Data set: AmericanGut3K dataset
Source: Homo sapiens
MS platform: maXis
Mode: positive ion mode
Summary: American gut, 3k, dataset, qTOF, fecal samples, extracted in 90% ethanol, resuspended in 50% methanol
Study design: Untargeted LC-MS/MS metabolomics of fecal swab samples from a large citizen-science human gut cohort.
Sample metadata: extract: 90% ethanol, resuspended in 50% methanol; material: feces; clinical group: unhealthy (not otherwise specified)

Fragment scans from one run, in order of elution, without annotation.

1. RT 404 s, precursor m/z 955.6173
133.084|2%
177.113|1%
178.114|1%
179.116|1%
255.231|24%
256.234|11%
653.372|1%
715.408|1%
899.501|1%
934.668|1%
951.546|1%
951.664|8%
952.588|1%
952.663|5%
952.813|1%
953.472|1%
953.517|1%
953.656|1%
955.619|100%

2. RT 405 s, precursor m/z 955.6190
89.060|1%
133.084|1%
143.089|1%
255.231|20%
256.235|10%
257.234|1%
727.405|1%
950.672|1%
951.664|8%
952.670|5%
953.464|1%
953.565|1%
953.675|1%
955.618|100%

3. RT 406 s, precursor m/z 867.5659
89.060|1%
177.111|1%
255.232|9%
256.234|5%
257.237|1%
639.357|1%
846.577|1%
863.616|7%
864.616|4%
865.626|1%
867.566|100%

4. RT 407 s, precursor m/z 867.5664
89.059|1%
133.085|1%
255.232|8%
256.234|5%
257.236|1%
639.356|1%
863.615|6%
864.616|4%
865.618|1%
867.566|100%

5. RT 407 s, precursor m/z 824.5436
255.230|3%
256.236|3%
595.330|3%
820.589|2%
821.598|1%
824.544|100%

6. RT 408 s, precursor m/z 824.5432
255.233|3%
256.235|2%
257.235|1%
595.331|2%
820.589|2%
824.544|100%

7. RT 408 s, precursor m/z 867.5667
89.060|1%
133.084|1%
255.232|9%
256.234|5%
257.238|1%
639.361|1%
779.522|1%
863.615|4%
864.619|2%
865.625|1%
867.567|100%

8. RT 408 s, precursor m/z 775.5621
89.059|5%
133.085|7%
255.231|100%
256.235|16%
757.533|4%
775.561|15%

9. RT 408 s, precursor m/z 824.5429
255.231|4%
256.236|3%
595.329|3%
820.590|3%
821.597|2%
824.543|100%

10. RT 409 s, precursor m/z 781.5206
779.514|100%
781.520|10%

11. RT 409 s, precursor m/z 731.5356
89.059|4%
133.085|6%
177.111|3%
255.232|100%
256.235|19%
713.505|10%
714.508|3%
731.535|28%

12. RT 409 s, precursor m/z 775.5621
89.058|5%
133.085|7%
255.232|100%
256.236|17%
757.533|5%
775.563|19%

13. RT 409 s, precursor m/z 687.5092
89.059|5%
133.085|6%
255.232|100%
256.235|17%
669.477|8%
670.483|3%
687.509|16%

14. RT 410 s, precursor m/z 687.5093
89.059|5%
133.085|5%
255.232|100%
256.235|18%
669.478|12%
670.483|5%
687.509|25%

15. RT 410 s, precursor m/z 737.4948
735.488|100%
737.494|10%

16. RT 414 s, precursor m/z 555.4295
133.085|3%
255.232|100%
256.235|17%
537.400|15%
538.401|5%
555.430|6%

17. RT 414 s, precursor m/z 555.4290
255.232|100%
256.235|18%
537.400|14%
538.404|5%
555.429|6%

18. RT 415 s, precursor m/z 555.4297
89.059|3%
255.232|100%
256.234|17%
537.401|14%
538.405|4%
555.430|6%

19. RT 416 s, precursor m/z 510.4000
255.232|100%
256.235|18%
493.373|13%
494.377|3%
510.399|9%

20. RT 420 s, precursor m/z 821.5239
80.923|1%
87.044|1%
133.086|2%
171.136|14%
172.100|1%
172.141|5%
177.132|1%
201.178|1%
215.158|1%
229.138|1%
232.841|1%
253.194|1%
255.231|2%
319.141|1%
351.288|1%
383.267|1%
457.317|1%
457.354|1%
465.276|1%
471.191|1%
517.367|1%
536.295|1%
560.534|1%
581.265|1%
677.410|2%
749.446|1%
751.894|1%
793.496|1%
817.577|6%
817.684|1%
818.022|1%
818.578|6%
819.195|1%
819.499|1%
819.586|2%
821.524|100%

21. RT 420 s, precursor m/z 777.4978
89.058|1%
133.096|1%
171.137|10%
172.141|4%
173.141|1%
255.230|1%
601.366|1%
633.384|2%
639.437|1%
661.392|1%
719.437|1%
721.407|1%
773.462|1%
773.545|6%
774.552|5%
775.486|3%
775.551|1%
777.498|100%

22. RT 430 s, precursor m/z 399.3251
81.068|8%
83.080|15%
85.029|28%
93.066|10%
94.039|16%
97.097|8%
109.101|15%
129.073|8%
144.099|27%
149.095|14%
161.101|11%
163.147|13%
164.111|11%
182.156|8%
199.076|8%
209.156|14%
243.213|10%
271.209|10%
279.262|9%
303.230|7%
315.320|14%
341.258|11%
343.258|8%
351.955|10%
353.231|9%
365.318|11%
366.996|19%
379.304|9%
381.313|23%
397.262|25%
397.326|16%
397.368|9%
399.320|100%

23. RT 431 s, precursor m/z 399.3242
85.028|28%
97.064|13%
106.050|10%
107.048|12%
121.064|12%
131.083|9%
135.121|24%
144.100|9%
145.095|9%
155.065|11%
159.109|8%
163.078|9%
165.125|13%
169.116|16%
176.136|10%
183.102|11%
201.133|14%
227.142|12%
257.187|10%
265.250|10%
308.263|8%
327.121|14%
339.179|15%
352.355|13%
353.313|7%
380.325|12%
381.320|17%
397.248|25%
397.292|26%
397.350|11%
399.326|100%

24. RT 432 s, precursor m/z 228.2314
84.080|12%
85.102|7%
128.949|5%
164.058|2%
172.086|5%
228.233|100%

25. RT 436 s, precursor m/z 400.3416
85.027|48%
86.032|8%
95.084|9%
135.117|11%
144.103|7%
163.110|8%
173.135|11%
199.855|8%
245.134|8%
256.246|6%
257.238|7%
325.281|5%
341.274|26%
362.345|6%
365.312|8%
371.325|6%
384.324|6%
397.292|6%
398.226|8%
400.343|100%

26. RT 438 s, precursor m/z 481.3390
87.041|4%
89.060|23%
95.082|4%
102.066|4%
133.085|17%
146.090|3%
155.100|5%
177.113|12%
221.132|6%
239.235|8%
283.261|100%
284.267|23%
479.286|5%
479.335|55%

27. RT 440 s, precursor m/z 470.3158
85.096|3%
87.046|5%
89.058|14%
95.086|4%
123.117|5%
131.069|5%
133.084|6%
134.090|4%
163.150|3%
166.091|4%
177.111|4%
188.100|4%
221.142|4%
239.240|7%
240.232|4%
283.264|100%
284.266|21%
285.263|6%
293.286|3%
377.213|4%
468.298|4%
470.318|19%

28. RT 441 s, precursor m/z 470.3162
81.071|3%
89.058|9%
95.084|4%
133.084|4%
166.087|5%
177.114|4%
239.232|5%
283.261|100%
284.267|9%
285.272|3%
470.318|11%

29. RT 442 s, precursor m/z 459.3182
80.054|3%
89.058|28%
95.085|3%
133.083|36%
177.112|17%
221.140|6%
239.237|6%
283.262|100%
284.265|27%
457.346|3%

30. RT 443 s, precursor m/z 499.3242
85.097|1%
105.068|1%
107.086|1%
133.087|2%
134.050|1%
135.120|1%
137.129|3%
144.077|1%
151.144|1%
165.167|1%
177.111|1%
184.077|2%
199.167|3%
209.124|1%
256.232|2%
261.252|1%
262.283|2%
283.264|14%
284.262|4%
285.214|1%
305.069|1%
307.267|1%
317.278|2%
395.247|1%
419.244|1%
440.767|1%
441.321|6%
471.368|1%
475.441|2%
486.474|1%
492.327|1%
492.846|1%
496.307|2%
496.814|2%
497.345|4%
499.325|100%

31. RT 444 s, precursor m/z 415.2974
80.053|4%
82.024|5%
82.070|4%
83.083|10%
89.059|30%
93.068|4%
95.047|4%
95.083|5%
109.103|9%
114.035|4%
119.084|7%
123.116|4%
125.129|5%
133.042|5%
133.084|61%
150.058|22%
151.148|4%
163.074|4%
164.102|5%
168.111|6%
175.144|4%
177.106|18%
178.043|4%
243.206|5%
271.204|4%
272.205|4%
275.266|4%
283.262|100%
284.266|18%
295.267|6%
320.297|4%
323.126|4%
340.874|4%
355.293|7%
412.752|5%
413.307|12%

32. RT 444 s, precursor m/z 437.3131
89.058|28%
95.085|7%
97.100|4%
98.983|11%
109.102|3%
117.087|4%
123.118|4%
133.084|28%
163.150|3%
165.104|6%
175.149|4%
177.110|17%
177.168|4%
239.237|4%
257.244|4%
267.166|3%
283.263|100%
284.268|12%
309.186|3%
354.189|4%
375.283|3%
377.267|13%
417.328|3%
434.779|8%

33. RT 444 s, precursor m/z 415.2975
80.055|16%
81.070|4%
85.102|5%
89.058|27%
95.066|5%
104.051|13%
125.131|5%
130.087|4%
131.083|5%
133.064|4%
133.085|8%
137.134|10%
150.054|17%
177.113|25%
178.116|5%
188.079|5%
194.197|4%
221.139|4%
221.223|4%
222.143|7%
235.242|4%
239.236|6%
248.235|4%
267.175|4%
283.264|100%
284.269|6%
285.264|4%
293.270|4%
295.259|6%
321.158|8%
355.288|7%
366.278|3%
366.313|4%
395.278|5%
413.249|3%
413.309|15%

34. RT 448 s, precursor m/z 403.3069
119.071|4%
120.080|18%
166.086|21%
171.177|3%
283.263|100%
284.267|25%
401.344|3%

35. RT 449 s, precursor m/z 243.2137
85.102|16%
97.054|7%
111.118|9%
205.213|8%
226.906|7%
240.790|8%
241.235|7%
243.213|100%

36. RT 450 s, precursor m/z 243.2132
97.093|10%
163.147|9%
213.946|6%
243.214|100%

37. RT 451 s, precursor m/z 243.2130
83.077|12%
84.081|29%
85.100|22%
96.992|13%
97.100|28%
136.086|11%
163.144|10%
173.133|14%
224.244|17%
243.210|100%

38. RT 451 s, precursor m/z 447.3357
85.099|3%
87.044|4%
89.058|4%
97.100|4%
137.059|5%
165.090|15%
183.173|4%
205.121|5%
255.237|5%
283.262|100%
284.236|4%
284.265|19%
309.286|8%
410.460|3%
427.365|5%
429.334|3%
445.258|4%
445.356|7%

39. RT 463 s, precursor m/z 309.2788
83.077|5%
96.083|5%
99.021|4%
109.045|5%
109.100|3%
111.082|3%
135.120|11%
217.172|5%
236.879|5%
242.280|3%
269.257|4%
270.277|4%
273.015|4%
284.253|3%
291.262|7%
309.275|100%

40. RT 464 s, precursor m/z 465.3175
102.070|5%
128.060|3%
135.121|6%
164.089|3%
165.090|49%
166.093|12%
183.172|6%
190.125|4%
214.876|4%
223.067|3%
225.036|3%
256.264|4%
266.237|5%
280.213|5%
281.051|4%
297.077|4%
298.285|5%
304.237|3%
310.277|5%
338.990|5%
345.281|5%
345.310|4%
347.338|5%
357.056|4%
358.984|3%
393.310|4%
405.295|24%
409.213|5%
426.348|5%
427.361|4%
443.340|4%
444.358|6%
445.371|6%
447.385|4%
463.332|7%
465.320|100%
